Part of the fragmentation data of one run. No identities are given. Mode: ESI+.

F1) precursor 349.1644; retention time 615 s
very strong (above 60% of base peak): 349.1624	289.1429	303.1586	229.1226. strong (25-60%): 331.1524	243.1375	317.1378	271.1324	201.1276	225.1277	157.1012	171.1169	275.1280	187.1118	331.1899	257.1536	253.1223	119.0856	145.1014	173.0965	211.1120	257.1172	183.1172	271.1696	83.0491	159.1170	163.0756	197.0960	149.0963	185.1328	215.1073	261.1123	285.1492. medium (5-25%): 203.1069	109.1011	107.0854.

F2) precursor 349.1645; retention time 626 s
very strong (above 60% of base peak): 349.1623	289.1431. strong (25-60%): 271.1327	243.1384	229.1225	317.1386	173.0966	275.1282	201.0911	145.1015	331.1544	331.1909	271.1695	303.1589	225.1278	201.1277	215.1434	185.1325	211.1122	303.1959	285.1489	159.1170	121.1013	199.1120	317.1750	171.1171	203.1076	257.1180. medium (5-25%): 227.1446	81.0700	229.0863	215.1070	151.0755	187.1120	231.1020	185.0967.

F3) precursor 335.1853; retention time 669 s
very strong (above 60% of base peak): 335.1833. strong (25-60%): 139.0754	171.1018. medium (5-25%): 111.0805	303.1595	257.1533	93.0699	275.1282	215.1069	95.0857	173.0966	107.0857	121.1014	317.1753	243.1020	243.1385	119.0856	275.1643	229.1224	95.0493	187.1120	261.1492	175.1122	109.0649	159.1172	239.1433	105.0701	173.1326	81.0699	97.0649	289.1799	183.1171	133.1011	109.1013	121.0647	303.1231.

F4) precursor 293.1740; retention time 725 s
very strong (above 60% of base peak): 293.1729. medium (5-25%): 275.1645	57.0702	109.1014	81.0700	95.0855	149.0963	247.1695	229.1592	201.1639	121.1012	275.2008	93.0700	119.0855	161.1326	107.0856	187.1482	105.0701	233.1533	173.1329. weak (below 5%): 123.1168	145.1016	257.1541	69.0700	159.1167	83.0856	191.1069	133.1012	111.0805	111.0441	139.1117	79.0542	247.2055	261.1489	149.1326	97.1014.

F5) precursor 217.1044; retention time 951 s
very strong (above 60% of base peak): 217.1049. medium (5-25%): 80.9479. weak (below 5%): 90.9767	199.2252	149.0373	51.0814.

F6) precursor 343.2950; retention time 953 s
very strong (above 60% of base peak): 282.2429. medium (5-25%): 343.2957	58.0655. weak (below 5%): 56.0498.

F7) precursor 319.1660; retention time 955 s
very strong (above 60% of base peak): 319.1668. medium (5-25%): 272.8542	244.8607	238.2165. weak (below 5%): 254.8442	198.8547	142.9003	90.9771	193.8597	61.9856	103.9293.

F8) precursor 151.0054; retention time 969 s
very strong (above 60% of base peak): 87.0041. medium (5-25%): 128.0193	77.9987	96.0093	113.9637	131.9743	100.0243	146.0299	118.0349	110.0200	105.0033. weak (below 5%): 68.9521	123.0805	123.0138	95.0855.

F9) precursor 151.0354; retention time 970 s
very strong (above 60% of base peak): 87.0041. medium (5-25%): 128.0193	77.9988	100.0244	96.0094	131.9743	113.9637	146.0299	105.0034	118.0349	68.9522. weak (below 5%): 110.0200	123.0805	123.0138	82.0138	95.0855	81.0700	105.0699.

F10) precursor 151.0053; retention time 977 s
very strong (above 60% of base peak): 87.0041. strong (25-60%): 128.0192. medium (5-25%): 100.0243	146.0299	96.0093	105.0033	118.0349	77.9988	68.9522	131.9743	113.9637	123.0804	110.0200. weak (below 5%): 123.0138	95.0855	82.0138	81.0699	107.0856	105.0699	127.9892	109.1012	109.0649.

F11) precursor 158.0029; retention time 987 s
very strong (above 60% of base peak): 125.0026. strong (25-60%): 97.0077. medium (5-25%): 106.9920	102.0914	78.9971	148.0187	56.9651. weak (below 5%): 57.0703	116.9676	133.9747	92.9483.

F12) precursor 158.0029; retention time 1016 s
very strong (above 60% of base peak): 125.0027. strong (25-60%): 97.0077	106.9921. medium (5-25%): 102.0914	78.9971. weak (below 5%): 57.0702	56.9651	148.0186	115.9642.

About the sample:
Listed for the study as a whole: Synechococcus, environmental samples
Mass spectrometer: Q Exactive
Preparation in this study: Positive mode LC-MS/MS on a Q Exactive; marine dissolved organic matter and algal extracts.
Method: positive mode MS/MS, Q Exactive
Title: DOM Interlab-LCMS 2021 - lab22
Repository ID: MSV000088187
